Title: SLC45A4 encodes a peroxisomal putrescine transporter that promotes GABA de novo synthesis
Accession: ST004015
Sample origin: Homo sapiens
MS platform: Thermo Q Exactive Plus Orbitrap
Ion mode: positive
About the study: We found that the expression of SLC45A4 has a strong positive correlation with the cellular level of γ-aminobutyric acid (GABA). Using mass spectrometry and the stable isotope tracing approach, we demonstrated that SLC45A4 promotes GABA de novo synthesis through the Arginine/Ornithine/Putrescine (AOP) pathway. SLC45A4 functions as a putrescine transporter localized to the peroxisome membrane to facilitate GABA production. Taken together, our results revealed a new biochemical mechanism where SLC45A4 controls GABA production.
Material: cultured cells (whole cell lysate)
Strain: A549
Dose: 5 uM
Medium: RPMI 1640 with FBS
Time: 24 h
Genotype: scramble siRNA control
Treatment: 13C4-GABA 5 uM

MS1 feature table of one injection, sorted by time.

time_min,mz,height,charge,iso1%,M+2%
0.11,253.923,4.0e4,-,-,-
0.11,213.930,3.8e4,-,-,-
0.13,347.958,1.2e5,-,-,-
0.13,281.929,3.7e4,-,-,-
0.14,429.961,7.4e4,-,-,-
0.14,423.944,6.2e4,-,-,-
0.14,192.944,4.7e4,-,-,-
0.14,184.003,1.7e5,-,-,-
0.14,305.948,8.9e4,-,-,-
0.14,229.962,6.0e4,-,-,-
0.14,371.919,3.9e4,-,-,-
0.14,268.930,3.7e4,-,-,-
0.14,123.941,3.2e4,-,-,-
0.15,224.979,1.8e5,-,-,-
0.15,225.029,8.5e4,-,-,-
0.15,147.959,3.5e4,-,-,-
0.15,350.933,3.3e4,-,-,-
0.16,107.967,2.7e5,-,-,-
0.16,296.206,3.5e4,-,-,-
0.17,195.044,3.2e4,-,-,-
0.24,99.092,5.2e4,-,-,-
0.24,486.995,3.3e4,-,-,-
0.26,296.170,3.1e4,-,-,-
0.30,120.056,3.2e4,-,-,-
0.35,111.039,3.4e4,-,-,-
0.36,295.158,3.2e4,-,-,-
0.41,505.947,4.4e4,-,-,-
0.41,466.979,3.4e4,-,-,-
0.41,186.112,3.1e4,-,-,-
0.44,268.211,3.3e4,-,-,-
0.50,371.919,3.5e4,-,-,-
0.50,195.031,3.2e4,-,-,-
0.51,315.177,3.3e4,-,-,-
0.51,257.135,3.3e4,-,-,-
0.51,195.044,3.2e4,-,-,-
0.54,277.083,3.8e4,-,-,-
0.55,382.968,5.1e4,-,-,-
0.60,229.198,3.1e4,-,-,-
0.61,80.948,3.1e4,-,-,-
0.65,147.959,3.8e4,-,-,-
0.66,189.969,1.1e5,-,-,-
0.68,150.112,3.6e4,-,-,-
0.68,192.944,3.4e4,-,-,-
0.71,213.109,3.6e4,-,-,-
0.73,466.979,3.2e4,-,-,-
0.73,84.064,3.2e4,-,-,-
0.73,387.951,3.8e4,-,-,-
0.74,303.977,3.1e4,-,-,-
0.76,230.247,3.3e4,-,-,-
0.77,286.948,3.3e4,-,-,-
0.78,455.979,3.7e4,-,-,-
0.78,132.089,3.1e4,-,-,-
0.79,136.940,3.5e4,-,-,-
0.79,215.157,3.3e4,-,-,-
0.80,261.130,3.8e4,-,-,-
0.81,289.917,4.3e4,-,-,-
0.83,139.050,3.5e4,-,-,-
0.83,172.097,3.2e4,-,-,-
0.84,344.227,3.1e4,-,-,-
0.85,296.206,3.2e4,-,-,-
0.87,264.977,3.4e4,-,-,-
0.87,537.877,6.2e4,-,-,-
0.88,145.133,3.2e4,-,-,-
0.88,202.056,3.2e4,-,-,-
0.89,182.009,3.7e4,-,-,-
0.90,465.206,4.0e4,-,-,-
0.92,316.320,3.3e4,-,-,-
0.92,295.158,3.4e4,-,-,-
0.93,239.665,4.5e4,-,-,-
0.95,242.961,3.4e4,-,-,-
0.97,288.944,4.0e4,-,-,-
0.97,264.977,3.1e4,-,-,-
0.98,89.108,4.4e4,-,-,-
0.98,274.273,3.2e4,-,-,-
1.00,393.297,4.8e4,-,-,-
1.00,133.101,3.4e4,-,-,-
1.00,274.170,3.3e4,-,-,-
1.03,138.091,3.1e4,-,-,-
1.04,341.941,3.8e4,-,-,-
1.08,167.106,3.4e4,-,-,-
1.12,80.948,3.2e4,-,-,-
1.12,186.024,3.5e4,-,-,-
1.15,537.877,3.5e4,-,-,-
1.15,207.993,3.5e4,-,-,-
1.15,204.945,3.2e4,-,-,-
1.16,362.927,4.4e4,-,-,-
1.16,999.286,4.4e4,-,-,-
1.16,208.154,3.3e4,-,-,-
1.17,850.249,1.3e5,1,80,55
1.17,777.231,1.2e5,-,-,-
1.17,188.175,4.9e4,-,-,-
1.17,338.107,4.3e4,-,-,-
1.17,115.118,4.2e4,-,-,-
1.18,925.268,7.7e4,1,91,51
1.18,686.177,6.2e4,-,-,-
1.18,612.160,8.0e4,1,53,40
1.18,162.907,4.1e4,-,-,-
1.19,702.212,2.0e5,1,61,50
1.19,429.239,1.8e5,1,36,-
1.19,723.511,6.2e4,-,-,-
1.19,654.330,4.5e4,-,-,-
1.19,853.248,4.0e4,-,-,-
1.19,449.336,2.8e5,1,29,-
1.19,628.193,2.5e5,1,62,42
1.19,778.229,9.8e4,1,54,-
1.19,924.267,8.6e4,-,-,-
1.19,822.480,5.6e4,-,-,-
1.19,760.196,4.5e4,-,-,-
1.19,656.224,3.7e4,-,-,-
1.20,685.434,1.9e5,1,46,-
1.20,813.556,5.4e4,-,-,-
1.20,582.206,5.0e4,-,-,-
1.20,998.286,4.7e4,-,-,-
1.20,903.395,4.6e4,-,-,-
1.20,485.112,4.2e4,-,-,-
1.20,792.626,3.8e4,-,-,-
1.20,223.096,3.2e4,-,-,-
1.20,554.175,2.7e5,1,50,34
1.20,776.230,1.6e5,-,-,-
1.20,424.281,1.3e5,1,32,-
1.20,371.100,9.0e4,-,-,-
1.20,801.550,6.7e4,-,-,-
1.20,943.418,3.9e4,-,-,-
1.20,224.009,3.9e4,-,-,-
1.21,208.169,1.3e5,-,-,-
1.21,445.119,5.3e4,-,-,-
1.21,644.559,3.9e4,-,-,-
1.21,89.060,3.3e4,-,-,-
1.22,480.156,1.9e5,1,40,23
1.22,617.511,1.0e5,-,-,-
1.22,190.050,8.2e4,-,-,-
1.22,495.268,8.0e4,-,-,-
1.22,902.392,7.6e4,-,-,-
1.22,647.458,7.5e4,-,-,-
1.22,643.525,4.8e4,-,-,-
1.22,814.558,4.2e4,-,-,-
1.22,658.539,3.8e4,-,-,-
1.22,508.188,3.4e4,-,-,-
1.22,884.540,9.3e4,-,-,-
1.22,351.001,8.3e4,-,-,-
1.22,223.063,6.8e4,-,-,-
1.22,615.495,6.3e4,-,-,-
1.22,297.082,5.5e4,-,-,-
1.22,406.138,5.2e4,-,-,-
1.22,224.000,4.5e4,-,-,-
1.22,429.372,4.0e4,-,-,-
1.22,802.554,4.0e4,-,-,-
1.22,438.348,3.9e4,-,-,-
1.22,121.028,3.6e4,-,-,-
1.23,209.153,1.8e5,-,-,-
1.23,198.185,1.1e5,-,-,-
1.23,463.130,1.1e5,1,39,-
1.23,329.153,8.3e4,-,-,-
1.23,338.341,8.1e4,-,-,-
1.23,227.211,6.9e4,-,-,-
1.23,254.211,4.7e4,-,-,-
1.23,492.323,1.2e5,-,-,-
1.23,612.555,1.1e5,1,38,-
1.23,610.539,1.0e5,1,37,-
1.23,385.273,8.6e4,-,-,-
1.23,584.524,7.8e4,-,-,-
1.23,638.570,7.4e4,-,-,-
1.23,209.177,7.2e4,-,-,-
1.23,173.132,6.5e4,-,-,-
1.23,533.349,6.4e4,-,-,-
1.23,484.254,5.0e4,-,-,-
1.23,266.173,4.4e4,-,-,-
1.23,315.174,4.3e4,-,-,-
1.23,345.184,4.0e4,-,-,-
1.23,660.555,3.2e4,-,-,-
1.24,401.341,1.6e5,1,36,-
1.24,538.519,1.1e5,1,47,-
1.24,589.479,8.4e4,-,-,-
1.24,838.556,7.7e4,1,53,-
1.24,339.289,6.9e4,-,-,-
1.24,885.544,5.4e4,-,-,-
1.24,270.001,4.9e4,-,-,-
1.24,840.570,4.8e4,-,-,-
1.24,618.514,4.4e4,-,-,-
1.24,411.093,4.1e4,-,-,-
1.24,536.503,3.8e4,-,-,-
1.24,648.461,3.7e4,-,-,-
1.24,369.351,1.4e5,1,30,-
1.24,389.111,1.3e5,1,28,-
1.24,886.555,8.4e4,-,-,-
1.24,343.169,8.0e4,-,-,-
1.24,292.959,7.3e4,-,-,-
1.24,520.354,6.8e4,-,-,-
1.24,191.143,6.4e4,-,-,-
1.24,286.948,4.8e4,-,-,-
1.24,306.299,4.4e4,-,-,-
1.25,311.179,8.0e4,-,-,-
1.25,250.177,7.9e4,-,-,-
1.25,400.247,6.2e4,-,-,-
1.25,325.158,4.9e4,-,-,-
1.25,214.180,4.5e4,-,-,-
1.25,493.326,4.1e4,-,-,-
1.25,211.096,4.0e4,-,-,-
1.25,508.990,3.8e4,-,-,-
1.26,768.537,2.2e5,1,54,-
1.26,606.237,8.7e4,-,-,-
1.26,773.492,8.0e4,-,-,-
1.26,245.194,6.0e4,-,-,-
1.26,414.214,2.5e5,-,-,-
1.26,758.220,8.8e4,-,-,-
1.26,463.327,6.7e4,-,-,-
1.26,211.012,6.3e4,-,-,-
1.26,560.500,6.2e4,-,-,-
1.26,350.326,4.6e4,-,-,-
1.27,554.905,1.1e5,-,-,-
1.27,432.237,8.9e4,-,-,-
1.27,404.206,8.7e4,-,-,-
1.27,480.244,7.1e4,-,-,-
1.27,336.310,4.2e4,-,-,-
1.27,431.094,1.2e5,-,-,-
1.28,788.552,6.9e4,-,-,-
1.28,814.569,6.2e4,-,-,-
1.28,415.218,6.1e4,-,-,-
1.28,318.191,5.5e4,-,-,-
1.28,760.220,4.9e4,-,-,-
1.29,858.595,1.7e5,1,55,-
1.29,360.362,8.5e4,-,-,-
1.29,537.878,4.9e4,-,-,-
1.29,445.232,4.7e4,-,-,-
1.29,828.549,1.6e5,-,-,-
1.29,685.202,1.2e5,-,-,-
1.29,577.518,9.5e4,-,-,-
1.29,819.604,8.5e4,-,-,-
1.29,884.610,6.3e4,-,-,-
1.29,890.583,4.8e4,-,-,-
1.29,158.096,4.4e4,-,-,-
1.30,816.585,1.5e5,-,-,-
1.30,856.581,1.4e5,-,-,-
1.30,802.533,9.0e4,-,-,-
1.30,824.553,8.4e4,-,-,-
1.30,888.644,7.7e4,-,-,-
1.30,781.590,5.6e4,-,-,-
1.30,306.263,5.0e4,-,-,-
1.30,722.509,3.0e5,-,-,-
1.30,860.613,2.0e5,1,53,-
1.30,823.600,8.2e4,-,-,-
1.30,87.056,5.9e4,-,-,-
1.31,790.570,2.6e5,1,49,-
1.31,776.554,2.3e5,-,-,-
1.31,778.535,2.1e5,1,67,-
1.31,764.556,1.4e5,1,42,-
1.31,410.761,6.9e4,-,-,-
1.31,774.541,2.4e5,1,56,-
1.31,820.617,2.0e5,1,50,-
1.31,691.544,2.0e5,-,-,-
1.31,854.565,1.1e5,-,-,-
1.31,612.181,1.1e5,-,-,-
1.31,857.584,8.8e4,-,-,-
1.31,686.202,8.6e4,-,-,-
1.31,710.511,6.2e4,-,-,-
1.31,821.585,5.1e4,-,-,-
1.32,798.597,2.4e5,1,48,-
1.32,831.569,2.0e5,-,-,-
1.32,778.571,2.0e5,1,35,-
1.32,818.601,1.9e5,-,-,-
1.32,864.568,1.5e5,-,-,-
1.32,714.540,1.3e5,-,-,-
1.32,822.633,1.2e5,1,54,-
1.32,796.524,1.2e5,1,72,-
1.32,782.058,9.9e4,-,-,-
1.32,890.660,9.2e4,-,-,-
1.32,829.552,8.7e4,-,-,-
1.32,858.549,8.6e4,-,-,-
1.32,800.614,2.8e5,1,51,-
1.32,726.502,2.8e5,-,-,-
1.32,738.540,2.5e5,1,42,-
1.32,764.520,2.4e5,1,48,-
1.32,797.621,1.9e5,1,49,-
1.32,684.201,1.9e5,-,-,-
1.32,738.505,1.8e5,1,60,-
1.32,777.558,1.7e5,-,-,-
1.32,844.651,1.4e5,1,65,-
1.32,822.597,1.3e5,-,-,-
1.32,232.169,1.3e5,-,-,-
1.32,680.512,1.1e5,-,-,-
1.32,865.648,8.9e4,-,-,-
1.32,788.517,8.6e4,-,-,-
1.32,731.573,7.6e4,-,-,-
1.32,675.514,7.5e4,-,-,-
1.32,462.146,6.6e4,-,-,-
1.32,785.082,5.6e4,-,-,-
1.32,161.110,5.5e4,-,-,-
1.33,399.769,2.9e5,-,-,-
1.33,693.560,2.4e5,1,28,-
1.33,723.514,1.3e5,-,-,-
1.33,771.068,1.1e5,-,-,-
1.33,703.508,1.0e5,-,-,-
1.33,714.505,9.7e4,-,-,-
1.33,817.589,7.8e4,-,-,-
1.33,639.675,7.4e4,-,-,-
1.33,744.044,6.7e4,-,-,-
1.33,743.576,2.8e5,-,-,-
1.33,773.622,2.7e5,-,-,-
1.33,740.555,2.3e5,-,-,-
1.33,728.556,2.3e5,1,41,-
1.33,862.630,2.0e5,1,58,-
1.33,770.509,1.9e5,-,-,-
1.33,700.488,1.1e5,-,-,-
1.33,820.581,1.1e5,-,-,-
1.33,758.060,9.4e4,-,-,-
1.33,698.509,8.0e4,-,-,-
1.33,824.612,8.0e4,-,-,-
1.33,320.341,8.0e4,-,-,-
1.33,759.220,7.7e4,-,-,-
1.33,865.571,7.6e4,-,-,-
1.33,715.544,7.2e4,-,-,-
1.33,101.060,6.9e4,-,-,-
1.33,775.638,5.8e4,-,-,-
1.33,399.177,5.7e4,-,-,-
1.34,676.489,8.4e4,-,-,-
1.34,399.263,7.3e4,-,-,-
1.34,281.165,6.3e4,-,-,-
1.35,864.645,1.6e5,-,-,-
1.35,688.525,1.1e5,-,-,-
1.35,412.777,1.1e5,-,-,-
1.35,722.594,9.5e4,-,-,-
1.35,830.519,9.0e4,-,-,-
1.35,184.073,7.8e4,-,-,-
1.35,664.526,7.7e4,-,-,-
1.35,712.525,7.6e4,-,-,-
1.35,862.551,6.9e4,-,-,-
1.35,235.153,6.0e4,-,-,-
1.35,352.305,4.4e4,-,-,-
1.35,105.034,4.4e4,-,-,-
1.35,749.583,1.9e5,-,-,-
1.35,702.505,1.8e5,-,-,-
1.35,709.546,1.7e5,-,-,-
1.35,741.558,1.2e5,-,-,-
1.35,783.067,1.1e5,-,-,-
1.35,769.050,1.1e5,-,-,-
1.35,727.506,1.0e5,-,-,-
1.35,386.255,9.0e4,-,-,-
1.36,674.510,1.8e5,-,-,-
1.36,313.333,1.7e5,-,-,-
1.36,771.512,1.5e5,-,-,-
1.36,217.107,1.1e5,-,-,-
1.36,792.619,6.6e4,-,-,-
1.36,240.131,5.7e4,-,-,-
1.36,837.540,5.3e4,-,-,-
1.36,811.662,1.4e5,1,59,-
1.36,342.354,1.2e5,2,43,-
1.36,772.074,8.8e4,-,-,-
1.36,688.491,8.4e4,-,-,-
1.36,785.649,7.1e4,-,-,-
1.37,798.537,2.4e5,1,55,-
1.37,625.659,1.5e5,-,-,-
1.37,344.329,1.3e5,-,-,-
1.37,359.163,6.2e4,-,-,-
1.37,300.289,2.9e5,1,25,-
1.37,813.681,1.8e5,1,58,-
1.37,713.711,1.3e5,1,45,-
1.37,650.438,5.5e4,-,-,-
1.38,385.753,1.6e5,-,-,-
1.38,400.270,1.3e5,-,-,-
1.38,729.588,7.2e4,-,-,-
1.38,902.572,6.3e4,-,-,-
1.39,675.542,2.1e5,1,47,-
1.39,904.588,1.9e5,1,65,-
1.39,689.557,1.5e5,-,-,-
1.39,398.761,1.4e5,-,-,-
1.39,731.605,8.1e4,-,-,-
1.39,284.972,8.1e4,-,-,-
1.39,263.031,7.9e4,-,-,-
1.39,812.543,6.6e4,-,-,-
1.39,102.034,5.7e4,-,-,-
1.39,550.350,4.3e4,-,-,-
1.39,530.287,1.3e5,-,-,-
1.39,316.001,1.1e5,-,-,-
1.39,522.354,7.5e4,-,-,-
1.39,524.334,6.5e4,-,-,-
1.39,273.188,5.0e4,-,-,-
1.40,304.007,2.3e5,-,-,-
1.40,496.339,1.5e5,1,31,-
1.40,356.977,7.3e4,-,-,-
1.40,524.370,5.9e4,-,-,-
1.40,286.948,5.7e4,-,-,-
1.40,230.247,4.5e4,-,-,-
1.40,702.564,1.1e5,-,-,-
1.40,362.956,9.3e4,-,-,-
1.40,371.263,8.4e4,-,-,-
1.40,723.539,5.4e4,-,-,-
1.40,801.541,5.4e4,-,-,-
1.40,762.526,5.3e4,-,-,-
1.40,906.596,4.9e4,-,-,-
1.41,391.777,1.1e5,-,-,-
1.41,202.000,6.9e4,-,-,-
1.41,508.302,4.9e4,-,-,-
1.41,165.112,4.3e4,-,-,-
1.41,360.958,1.1e5,-,-,-
1.41,284.206,8.5e4,-,-,-
1.41,464.307,7.3e4,-,-,-
1.41,240.027,4.6e4,-,-,-
1.42,478.323,1.7e5,-,-,-
1.42,392.347,1.3e5,-,-,-
1.42,241.972,1.3e5,-,-,-
